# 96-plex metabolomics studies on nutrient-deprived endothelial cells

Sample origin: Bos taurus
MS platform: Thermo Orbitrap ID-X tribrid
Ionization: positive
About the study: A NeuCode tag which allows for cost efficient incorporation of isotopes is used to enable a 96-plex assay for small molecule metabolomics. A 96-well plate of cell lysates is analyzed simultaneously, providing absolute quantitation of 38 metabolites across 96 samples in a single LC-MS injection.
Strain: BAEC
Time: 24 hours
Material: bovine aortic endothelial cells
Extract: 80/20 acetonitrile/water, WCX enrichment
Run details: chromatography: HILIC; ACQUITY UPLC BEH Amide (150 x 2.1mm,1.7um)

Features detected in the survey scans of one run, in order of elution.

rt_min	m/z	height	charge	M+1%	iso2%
22.73	228.298	6.8e5	-	-	-
22.73	227.288	2.7e5	-	-	-
22.73	224.271	1.9e5	-	-	-
22.73	217.307	3.1e5	-	-	-
22.73	215.265	2.0e5	-	-	-
22.73	216.273	1.9e5	-	-	-
22.73	221.314	1.5e5	-	-	-
22.74	225.274	5.4e5	1	13	25
22.74	226.286	2.6e5	-	-	-
22.74	214.261	6.2e5	-	-	-
22.74	215.274	2.9e5	-	-	-
22.74	215.255	1.6e5	-	-	-
22.74	216.261	1.3e5	-	-	-
22.74	213.248	1.3e5	-	-	-
22.76	230.297	1.3e5	-	-	-
22.76	218.237	2.2e5	-	-	-
22.76	215.267	2.1e5	-	-	-
22.80	221.317	2.4e5	-	-	-
22.80	213.254	1.1e5	-	-	-
22.81	222.261	5.3e5	-	-	-
22.81	218.248	1.2e5	-	-	-
22.83	227.256	4.7e5	1	19	5
22.85	227.295	2.3e5	-	-	-
22.85	220.245	3.5e5	1	5	-
22.85	219.242	1.4e5	-	-	-
22.85	220.226	1.1e5	-	-	-
22.87	227.210	1.2e5	-	-	-
22.87	216.141	1.7e5	-	-	-
22.90	226.251	1.6e5	-	-	-
22.92	227.256	1.1e6	1	10	-
22.92	228.262	3.5e5	-	-	-
22.92	229.268	2.3e5	1	9	-
22.92	222.238	1.7e5	-	-	-
22.92	216.261	1.2e5	-	-	-
22.93	226.250	1.3e5	-	-	-
22.93	229.229	1.2e5	1	14	-
22.93	226.264	1.1e5	1	18	98
22.93	228.270	1.1e5	-	-	-
22.93	222.239	1.9e5	-	-	-
22.93	220.226	1.9e5	1	23	21
22.95	230.300	1.6e5	-	-	-
22.95	216.262	1.4e5	1	25	-
22.97	214.277	2.0e5	-	-	-
22.97	215.257	1.6e5	-	-	-
22.97	214.252	1.1e5	-	-	-
22.99	230.204	1.2e5	-	-	-
23.02	216.141	1.6e5	-	-	-
23.06	229.300	1.1e5	-	-	-
23.07	230.238	1.1e5	-	-	-
23.07	223.267	1.2e5	-	-	-
23.11	222.253	2.9e5	1	13	-
23.13	218.229	1.3e5	-	-	-
23.13	221.189	1.3e5	-	-	-
23.13	217.300	1.2e5	-	-	-
23.13	222.195	1.1e5	1	13	-
23.14	230.238	2.6e5	-	-	-
23.14	230.205	2.3e5	-	-	-
23.14	227.210	1.7e5	-	-	-
23.14	229.229	1.1e5	1	22	-
23.14	221.260	1.3e5	-	-	-
23.16	218.230	3.5e5	-	-	-
23.18	224.270	1.7e5	1	7	-
23.18	223.263	1.4e5	-	-	-
23.18	219.236	5.0e5	-	-	-
23.18	216.141	1.4e5	-	-	-
23.20	230.238	2.0e5	-	-	-
23.20	217.275	7.4e5	1	16	-
23.20	217.226	7.1e5	-	-	-
23.20	217.224	1.2e5	-	-	-
23.21	230.328	1.2e5	-	-	-
23.21	218.230	6.4e5	1	5	8
23.21	214.210	2.8e5	-	-	-
23.21	215.213	1.1e5	-	-	-
23.23	222.254	6.0e5	-	-	-
23.23	220.247	3.7e5	-	-	-
23.23	221.251	3.4e5	-	-	-
23.23	219.237	8.4e5	1	6	-
23.23	219.238	7.1e5	1	7	26
23.23	218.232	7.0e5	-	-	-
23.23	220.245	5.9e5	-	-	-
23.23	220.242	4.8e5	-	-	-
23.23	222.257	4.7e5	-	-	-
23.23	223.264	2.4e5	-	-	-
23.23	218.235	2.2e5	-	-	-
23.23	219.312	1.7e5	-	-	-
23.23	216.223	1.3e5	-	-	-
23.23	219.241	1.1e5	-	-	-
23.25	221.252	2.8e5	-	-	-
23.25	224.271	1.8e5	-	-	-
23.25	215.214	1.9e5	-	-	-
23.28	224.251	2.2e5	-	-	-
23.28	229.276	1.5e5	-	-	-
23.28	220.291	2.2e5	-	-	-
23.28	214.241	1.7e5	-	-	-
23.28	213.234	1.3e5	1	12	-
23.28	216.141	1.2e5	-	-	-
23.30	229.279	1.6e5	-	-	-
23.30	224.243	1.1e5	-	-	-
23.32	225.258	2.6e5	-	-	-
23.33	229.278	1.9e5	-	-	-
23.33	226.264	1.8e5	1	17	45
23.33	229.289	1.6e5	-	-	-
23.33	225.263	1.6e5	-	-	-
23.33	230.295	1.2e5	-	-	-
23.33	230.289	1.2e5	-	-	-
23.33	227.267	1.1e5	-	-	-
23.33	213.235	1.7e5	-	-	-
23.35	225.259	2.8e5	-	-	-
23.35	224.251	2.7e5	-	-	-
23.35	228.282	2.4e5	-	-	-
23.35	224.257	1.5e5	-	-	-
23.35	229.286	1.5e5	-	-	-
23.35	223.251	1.2e5	-	-	-
23.37	229.281	1.7e5	-	-	-
23.37	229.261	1.5e5	-	-	-
23.39	224.253	1.4e5	-	-	-
23.42	230.267	1.2e5	-	-	-
23.46	229.239	2.0e5	-	-	-
23.53	212.237	1.5e5	-	-	-
23.54	217.226	2.1e5	-	-	-
23.54	219.239	2.0e5	-	-	-
23.54	218.229	1.7e5	-	-	-
23.54	219.236	1.6e5	-	-	-
23.54	220.211	1.3e5	-	-	-
23.55	212.237	2.1e5	-	-	-
23.55	213.284	1.3e5	-	-	-
23.59	221.205	1.2e5	-	-	-
23.59	217.309	1.9e5	-	-	-
23.59	215.297	1.2e5	-	-	-
23.60	213.284	3.4e5	1	2	6
23.62	222.227	1.8e5	1	16	-
23.62	222.230	1.1e5	-	-	-
23.63	211.272	2.4e5	1	25	-
23.63	215.297	2.1e5	1	16	-
23.63	212.116	1.7e5	-	-	-
23.63	213.278	1.5e5	-	-	-
25.64	194.206	1.3e5	-	-	-
25.83	194.206	1.6e5	-	-	-
25.89	195.210	6.0e5	-	-	-
25.96	194.206	1.6e5	-	-	-
26.01	195.210	4.5e5	-	-	-
26.02	194.206	1.2e5	-	-	-
26.17	183.216	3.3e5	-	-	-
26.17	183.219	1.7e5	-	-	-
26.19	184.226	1.2e5	-	-	-
26.20	195.210	1.7e5	-	-	-
26.53	185.218	1.1e5	-	-	-
26.61	185.217	2.0e5	1	9	6
26.61	186.229	2.0e5	-	-	-
26.63	186.230	1.8e5	-	-	-
26.71	185.217	3.1e5	2	17	-
26.72	195.216	1.6e5	-	-	-
26.72	195.209	1.3e5	2	29	-
26.74	195.208	1.6e5	-	-	-
26.74	195.205	1.4e5	-	-	-
26.76	185.217	3.5e5	-	-	-
26.83	193.231	1.3e5	1	17	-
26.85	195.216	1.8e5	-	-	-
26.88	193.230	1.2e5	2	25	-
26.92	193.231	1.5e5	-	-	-
26.95	195.209	1.7e5	-	-	-
26.96	193.230	1.7e5	1	12	14
26.96	185.217	4.9e5	1	13	-
26.96	188.180	1.2e5	-	-	-
26.99	193.231	1.4e5	-	-	-
27.01	195.216	1.9e5	-	-	-
27.01	191.209	1.7e5	-	-	-
27.03	185.218	3.3e5	-	-	-
27.09	185.218	2.4e5	2	29	-
27.10	195.216	1.7e5	-	-	-
27.11	185.217	1.7e5	-	-	-
27.11	191.209	1.3e5	-	-	-
27.12	194.218	1.5e5	-	-	-
27.18	195.227	3.1e5	-	-	-
27.18	194.218	2.5e5	1	15	-
27.18	191.715	1.3e5	-	-	-
27.19	184.676	2.8e5	-	-	-
27.20	188.694	6.5e5	-	-	-
27.20	185.692	5.8e5	-	-	-
27.20	190.705	2.5e5	-	-	-
27.20	185.174	1.6e5	-	-	-
27.22	191.230	6.6e5	-	-	-
27.22	191.229	5.7e5	-	-	-
27.22	193.230	1.2e5	-	-	-
27.24	184.674	1.6e5	-	-	-
27.26	192.740	2.5e5	-	-	-
27.26	192.734	2.1e5	-	-	-
27.26	191.728	7.1e5	-	-	-
27.26	192.238	3.7e5	-	-	-
27.27	190.711	8.6e5	-	-	-
27.27	192.226	8.5e5	2	30	-
27.27	191.233	6.8e5	-	-	-
27.27	189.696	4.9e5	2	41	-
27.27	191.714	3.4e5	-	-	-
27.27	192.735	3.0e5	-	-	-
27.27	190.230	2.1e5	-	-	-
27.27	186.177	1.6e5	-	-	-
27.28	191.731	9.8e5	-	-	-
27.28	191.725	9.5e5	-	-	-
27.28	184.681	8.0e5	-	-	-
27.28	190.207	7.8e5	-	-	-
27.28	191.719	7.4e5	2	41	-
27.28	190.730	7.4e5	-	-	-
27.28	185.678	6.9e5	-	-	-
27.28	191.231	6.3e5	-	-	-
27.28	191.214	6.0e5	-	-	-
27.28	187.686	5.7e5	-	-	-
27.28	184.677	4.5e5	-	-	-
27.28	185.675	2.8e5	-	-	-
27.28	185.172	2.2e5	-	-	-
27.28	193.707	1.1e5	-	-	-
27.29	186.182	1.1e6	-	-	-
27.29	185.681	1.1e6	-	-	-
27.29	185.182	1.0e6	-	-	-
27.29	186.683	1.0e6	1	21	-
27.29	184.683	1.0e6	-	-	-
27.29	184.690	8.4e5	-	-	-
27.29	185.176	6.3e5	-	-	-
27.29	188.188	5.3e5	-	-	-
27.29	185.175	3.7e5	-	-	-
27.29	184.677	3.2e5	-	-	-
27.30	191.227	1.1e6	-	-	-
27.30	190.204	8.5e5	-	-	-
27.30	192.225	6.7e5	2	32	-
27.30	190.202	6.6e5	-	-	-
27.30	191.234	5.9e5	-	-	-
27.30	189.697	4.9e5	-	-	-
27.30	191.715	4.4e5	-	-	-
27.30	191.712	1.8e5	-	-	-
27.30	192.745	1.4e5	-	-	-
27.30	193.235	1.4e5	-	-	-
27.30	193.231	1.1e5	-	-	-
27.32	189.197	9.9e5	-	-	-
27.32	191.720	9.8e5	-	-	-
27.32	192.224	6.6e5	2	33	-
27.32	184.692	4.3e5	-	-	-
27.32	190.704	4.0e5	-	-	-
27.32	192.737	2.9e5	-	-	-
27.35	187.688	1.0e6	-	-	-
27.35	189.698	8.7e5	-	-	-
27.35	190.706	7.9e5	-	-	-
27.35	185.178	7.1e5	-	-	-
27.35	191.233	6.9e5	-	-	-
27.35	189.195	6.2e5	-	-	-
27.35	191.717	5.5e5	-	-	-
27.35	192.728	5.0e5	2	26	-
27.35	192.733	3.3e5	-	-	-
27.36	191.731	1.1e6	-	-	-
27.36	184.685	8.7e5	-	-	-
27.36	192.239	4.4e5	-	-	-
27.36	184.679	4.3e5	-	-	-
27.36	192.213	2.6e5	-	-	-
27.37	188.695	1.1e6	-	-	-
27.37	184.683	9.8e5	-	-	-
27.37	186.681	9.0e5	-	-	-
27.37	186.680	8.8e5	-	-	-
27.38	191.231	1.1e6	-	-	-
27.38	190.206	1.1e6	-	-	-
27.38	191.729	1.1e6	-	-	-
27.38	189.701	9.8e5	-	-	-
27.38	187.713	8.7e5	-	-	-
27.38	191.215	7.9e5	-	-	-
27.38	191.227	7.4e5	-	-	-
27.38	186.179	5.2e5	-	-	-
27.38	190.732	4.7e5	-	-	-
27.40	189.699	9.5e5	-	-	-
27.40	190.205	9.2e5	-	-	-
27.40	192.729	7.7e5	-	-	-
27.40	190.203	7.1e5	-	-	-
27.40	192.231	6.1e5	-	-	-
27.40	186.178	4.0e5	-	-	-
27.40	192.739	4.0e5	-	-	-
27.42	192.231	7.3e5	-	-	-
27.42	192.228	9.8e5	2	39	-
27.42	186.707	9.6e5	-	-	-
27.42	192.234	7.5e5	-	-	-
27.42	192.730	4.7e5	-	-	-
27.42	192.220	4.6e5	2	34	-
27.42	191.206	4.1e5	-	-	-
27.42	192.739	3.0e5	-	-	-
27.43	191.211	9.7e5	-	-	-
27.43	191.231	8.3e5	-	-	-
27.45	185.191	1.1e6	-	-	-
27.45	185.678	1.0e6	-	-	-
27.45	187.184	7.4e5	-	-	-
27.45	184.691	5.3e5	-	-	-
27.45	185.177	4.8e5	-	-	-
27.46	191.230	1.2e6	-	-	-
27.46	188.719	6.7e5	-	-	-
27.46	192.242	2.0e5	-	-	-
27.48	185.682	9.1e5	-	-	-
27.48	191.232	7.0e5	-	-	-
27.48	190.706	6.7e5	2	38	-
27.48	192.239	6.7e5	1	24	-
27.48	184.690	6.4e5	-	-	-
27.48	192.732	4.2e5	-	-	-
27.49	192.236	6.8e5	2	37	-
27.50	189.698	9.6e5	-	-	-
27.50	192.227	9.1e5	-	-	-
27.50	188.217	6.9e5	-	-	-
27.51	191.724	1.1e6	-	-	-
27.51	191.731	1.1e6	-	-	-
27.51	191.227	1.0e6	-	-	-
27.51	184.682	9.8e5	-	-	-
27.51	191.228	9.1e5	-	-	-
27.51	190.708	8.9e5	1	23	-
27.51	191.211	8.2e5	-	-	-
27.51	185.675	4.0e5	-	-	-
27.53	185.700	6.3e5	-	-	-
27.53	184.687	5.9e5	-	-	-
27.53	184.690	4.8e5	-	-	-
27.54	191.230	9.6e5	-	-	-
27.54	191.231	9.4e5	-	-	-
27.54	191.732	8.6e5	-	-	-
27.54	192.731	7.4e5	-	-	-
27.54	192.742	3.1e5	-	-	-
27.54	192.240	2.7e5	-	-	-
27.55	190.228	1.1e6	-	-	-
27.55	185.194	7.9e5	-	-	-
27.57	192.235	6.6e5	-	-	-
27.58	189.223	9.6e5	-	-	-
27.58	186.706	7.9e5	-	-	-
27.58	191.715	3.5e5	-	-	-
27.58	191.714	2.2e5	-	-	-
27.59	191.222	1.1e6	-	-	-
27.59	191.227	8.5e5	-	-	-
27.59	185.701	7.2e5	-	-	-
27.59	191.710	4.3e5	-	-	-
27.59	192.725	4.1e5	-	-	-
27.59	192.222	3.9e5	-	-	-
27.59	192.216	2.3e5	-	-	-
27.61	186.201	1.1e6	-	-	-
27.61	186.704	1.0e6	-	-	-
27.61	185.193	9.3e5	-	-	-
27.61	185.679	7.0e5	-	-	-
27.62	191.228	1.1e6	-	-	-
27.62	191.231	9.9e5	-	-	-
27.62	192.218	3.3e5	-	-	-
27.62	191.233	3.2e5	-	-	-
27.62	192.214	1.8e5	-	-	-
27.62	192.744	1.5e5	-	-	-
27.63	192.240	2.7e5	-	-	-
27.63	186.177	1.9e5	-	-	-
27.65	192.230	5.4e5	-	-	-
27.65	192.235	5.0e5	-	-	-
27.66	190.727	1.1e6	-	-	-
27.66	185.698	1.1e6	-	-	-
27.66	191.222	1.0e6	-	-	-
27.66	190.727	1.0e6	-	-	-
27.66	184.690	3.8e5	-	-	-
27.66	192.737	2.5e5	-	-	-
27.67	191.229	9.8e5	-	-	-
27.67	190.228	7.7e5	-	-	-
27.67	185.697	6.7e5	-	-	-
27.67	192.739	5.0e5	-	-	-
27.67	190.229	4.0e5	-	-	-
27.67	192.740	2.2e5	-	-	-
27.67	192.217	2.1e5	-	-	-
27.67	184.670	1.9e5	-	-	-
27.67	184.695	1.8e5	-	-	-
27.67	192.722	1.1e5	-	-	-
27.69	185.196	6.7e5	-	-	-
27.69	191.222	9.1e5	-	-	-
27.69	190.728	8.9e5	-	-	-
27.69	191.232	6.1e5	-	-	-
27.69	191.230	5.6e5	-	-	-
27.69	189.726	4.5e5	-	-	-
27.69	192.732	3.2e5	-	-	-
27.69	192.240	2.8e5	-	-	-
27.71	191.733	7.7e5	-	-	-
27.71	184.683	6.5e5	-	-	-
27.71	191.233	6.0e5	-	-	-
27.71	184.692	3.9e5	-	-	-
27.73	192.238	2.9e5	2	41	-
27.74	186.201	8.1e5	-	-	-
27.74	186.202	6.9e5	-	-	-
27.74	185.194	5.9e5	-	-	-
27.74	192.228	5.0e5	2	40	-
27.74	192.739	2.2e5	-	-	-
27.75	191.228	8.5e5	-	-	-
27.75	191.229	7.9e5	-	-	-
27.75	192.733	4.1e5	-	-	-
27.75	191.233	2.8e5	-	-	-
27.76	185.194	4.8e5	-	-	-
27.76	185.196	3.6e5	-	-	-
27.77	187.710	1.1e6	-	-	-
27.77	188.214	9.9e5	-	-	-
27.77	191.230	6.0e5	-	-	-
27.77	191.733	6.0e5	-	-	-
27.77	192.237	4.1e5	-	-	-
27.77	188.720	3.5e5	-	-	-
27.77	192.216	1.5e5	-	-	-
27.79	187.711	1.1e6	-	-	-
27.79	188.717	1.1e6	-	-	-
27.79	189.721	1.1e6	-	-	-
27.79	187.207	1.0e6	-	-	-
27.79	188.216	7.7e5	-	-	-
27.79	191.734	6.8e5	-	-	-
27.79	187.712	6.2e5	-	-	-
27.79	191.734	5.3e5	-	-	-
